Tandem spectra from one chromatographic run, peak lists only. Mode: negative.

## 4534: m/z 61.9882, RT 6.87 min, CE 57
{61.9883, 100%}

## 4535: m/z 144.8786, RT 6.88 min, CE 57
{115.9209, 100%}
{104.9166, 20%}
{72.9428, 15%}
{57.2885, 16%}

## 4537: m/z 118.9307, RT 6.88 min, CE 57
{87.0968, 100%}
{75.3215, 86%}
{51.5599, 79%}

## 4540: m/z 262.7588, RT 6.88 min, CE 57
{168.9310, 6%}
{112.8964, 85%}
{110.8991, 100%}
{108.9024, 8%}

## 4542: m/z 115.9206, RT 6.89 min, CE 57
{115.9207, 100%}
{99.9258, 70%}
{82.3863, 4%}
{81.3412, 4%}
{64.2964, 4%}
{60.5487, 4%}
{59.7056, 4%}
{54.1769, 4%}

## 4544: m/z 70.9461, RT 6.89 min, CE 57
{70.9458, 100%}
{67.2285, 93%}

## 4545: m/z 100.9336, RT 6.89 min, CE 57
{100.9331, 100%}
{92.3177, 57%}
{86.6831, 59%}
{68.3725, 57%}
{65.6072, 63%}
{58.1136, 73%}

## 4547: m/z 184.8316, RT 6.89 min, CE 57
{110.8991, 100%}
{108.9018, 57%}

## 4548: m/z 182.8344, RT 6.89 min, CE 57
{108.9019, 100%}

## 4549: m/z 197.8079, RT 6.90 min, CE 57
{197.8080, 75%}
{162.8392, 100%}
{160.8422, 35%}

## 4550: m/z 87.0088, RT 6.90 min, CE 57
{87.0088, 100%}
{68.4801, 55%}

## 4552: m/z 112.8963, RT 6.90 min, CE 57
{112.8964, 22%}
{68.9958, 100%}

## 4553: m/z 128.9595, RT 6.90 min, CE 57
{118.4394, 97%}
{65.2633, 98%}
{64.2247, 95%}
{62.0759, 85%}
{59.2892, 100%}
{57.6825, 90%}

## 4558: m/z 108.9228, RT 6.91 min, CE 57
{101.5125, 88%}
{99.3994, 84%}
{92.7049, 87%}
{88.4650, 100%}
{51.2099, 83%}

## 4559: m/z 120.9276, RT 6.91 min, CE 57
{95.8641, 95%}
{57.8204, 100%}
{57.0072, 78%}
{55.8857, 74%}
{51.8222, 75%}

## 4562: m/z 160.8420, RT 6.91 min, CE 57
{160.8752, 2%}
{160.8421, 100%}
{160.8002, 1%}

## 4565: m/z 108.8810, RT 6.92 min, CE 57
{100.2488, 93%}
{97.2114, 100%}
{92.2309, 98%}
{75.9265, 71%}
{66.2501, 74%}
{57.3195, 96%}
{56.8154, 73%}

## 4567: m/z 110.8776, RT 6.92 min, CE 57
{71.0749, 100%}
{66.7285, 84%}
{53.6967, 84%}
{50.5515, 83%}

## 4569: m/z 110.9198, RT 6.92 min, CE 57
{110.9225, 100%}
{105.2280, 63%}

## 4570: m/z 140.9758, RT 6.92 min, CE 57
{96.4043, 25%}
{70.9460, 100%}
{70.3752, 24%}
{60.5714, 28%}
{54.6855, 27%}

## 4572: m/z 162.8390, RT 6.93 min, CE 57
{162.8392, 100%}
{118.9927, 1%}
{73.0029, 1%}
{56.9822, 1%}

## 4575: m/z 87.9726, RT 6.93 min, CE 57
{82.9764, 100%}
{55.7801, 96%}

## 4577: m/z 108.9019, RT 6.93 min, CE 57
{108.9018, 100%}
{71.8625, 9%}

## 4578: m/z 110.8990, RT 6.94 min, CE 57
{110.8991, 100%}
{90.1737, 5%}
{82.9740, 6%}
{80.9746, 5%}
{77.5733, 5%}
{64.4521, 5%}

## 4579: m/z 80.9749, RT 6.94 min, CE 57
{73.4945, 100%}
{73.2954, 88%}
{58.0296, 91%}

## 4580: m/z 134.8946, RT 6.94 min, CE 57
{134.8947, 100%}
{99.9258, 22%}

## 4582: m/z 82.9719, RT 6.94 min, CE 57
{76.2538, 100%}

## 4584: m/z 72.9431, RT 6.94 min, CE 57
{72.9432, 100%}
{52.9222, 57%}
{50.9055, 59%}

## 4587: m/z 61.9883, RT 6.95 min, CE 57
{61.9882, 100%}

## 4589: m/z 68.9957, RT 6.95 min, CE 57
{68.9957, 100%}
{54.1101, 3%}

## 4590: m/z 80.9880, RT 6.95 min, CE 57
{59.2622, 100%}

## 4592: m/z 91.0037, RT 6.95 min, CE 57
{81.5595, 100%}
{74.0941, 88%}

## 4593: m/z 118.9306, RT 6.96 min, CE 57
{80.9087, 78%}
{58.8936, 100%}

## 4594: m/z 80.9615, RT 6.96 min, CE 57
{54.0847, 100%}

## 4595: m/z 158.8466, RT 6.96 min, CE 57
{158.8468, 100%}
{91.1086, 2%}
{61.9871, 3%}
{54.0156, 3%}

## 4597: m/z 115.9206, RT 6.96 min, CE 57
{115.9207, 100%}
{99.9258, 72%}

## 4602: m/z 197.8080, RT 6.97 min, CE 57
{197.8080, 71%}
{162.8391, 100%}
{160.8422, 38%}

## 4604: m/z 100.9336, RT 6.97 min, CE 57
{100.9336, 100%}
{88.6636, 46%}
{78.6378, 42%}

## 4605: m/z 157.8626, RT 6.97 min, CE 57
{157.8627, 100%}
{150.0617, 1%}
{145.1504, 1%}
{125.8728, 2%}
{120.8968, 3%}

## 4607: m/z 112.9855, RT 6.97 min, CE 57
{68.9957, 100%}

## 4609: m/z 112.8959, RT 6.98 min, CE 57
{68.9958, 100%}

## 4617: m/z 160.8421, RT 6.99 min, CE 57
{160.8899, 1%}
{160.8738, 1%}
{160.8666, 1%}
{160.8421, 100%}
{160.8024, 1%}

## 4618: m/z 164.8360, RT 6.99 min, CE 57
{164.8703, 2%}
{164.8364, 100%}
{164.7921, 1%}

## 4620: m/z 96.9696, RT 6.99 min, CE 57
{96.9696, 11%}
{78.9591, 100%}

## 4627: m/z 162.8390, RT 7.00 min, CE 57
{162.8879, 1%}
{162.8714, 2%}
{162.8392, 100%}
{162.7982, 1%}

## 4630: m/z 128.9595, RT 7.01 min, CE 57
{103.0024, 87%}
{100.2553, 94%}
{91.6103, 80%}
{85.0295, 100%}
{71.1671, 91%}

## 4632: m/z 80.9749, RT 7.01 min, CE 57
{60.5078, 100%}

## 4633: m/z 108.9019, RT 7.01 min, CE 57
{108.9019, 100%}
{98.3992, 7%}
{55.5115, 8%}

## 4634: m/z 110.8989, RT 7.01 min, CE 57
{110.8992, 100%}
{91.9927, 7%}
{62.9433, 7%}
{57.0462, 6%}

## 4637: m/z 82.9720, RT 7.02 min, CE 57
{61.1154, 100%}
{60.5362, 91%}
{50.4800, 80%}

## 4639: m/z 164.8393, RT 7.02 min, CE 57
{164.8365, 100%}
{121.0296, 1%}

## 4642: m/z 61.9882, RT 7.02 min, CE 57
{61.9882, 100%}

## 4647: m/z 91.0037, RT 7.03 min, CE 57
{85.7685, 96%}
{80.4270, 100%}

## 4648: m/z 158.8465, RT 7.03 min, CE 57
{158.8467, 100%}
{117.4340, 1%}
{90.0459, 1%}
{60.1931, 1%}

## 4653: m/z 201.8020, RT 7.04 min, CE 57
{201.8021, 72%}
{166.8332, 30%}
{164.8361, 100%}

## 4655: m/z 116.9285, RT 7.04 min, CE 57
{116.9285, 100%}
{99.9258, 68%}
{73.0295, 28%}

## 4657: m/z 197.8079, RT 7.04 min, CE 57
{197.8080, 85%}
{162.8391, 100%}
{160.8421, 39%}

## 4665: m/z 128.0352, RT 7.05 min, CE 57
{128.0351, 100%}
{80.1547, 10%}
{63.9552, 11%}

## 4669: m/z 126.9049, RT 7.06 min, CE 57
{126.9360, 1%}
{126.9275, 2%}
{126.9049, 100%}
{126.8799, 1%}

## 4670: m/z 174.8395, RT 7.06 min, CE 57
{174.8397, 100%}
{66.9138, 4%}
{52.7288, 3%}

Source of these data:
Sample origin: Homo sapiens
Mass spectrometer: Thermo Q Exactive HF hybrid Orbitrap
Strain: A549
Treatment: mock infection (DMEM only)
Time: 4 days
Material: A549 cells
Run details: genotype: Human
Study: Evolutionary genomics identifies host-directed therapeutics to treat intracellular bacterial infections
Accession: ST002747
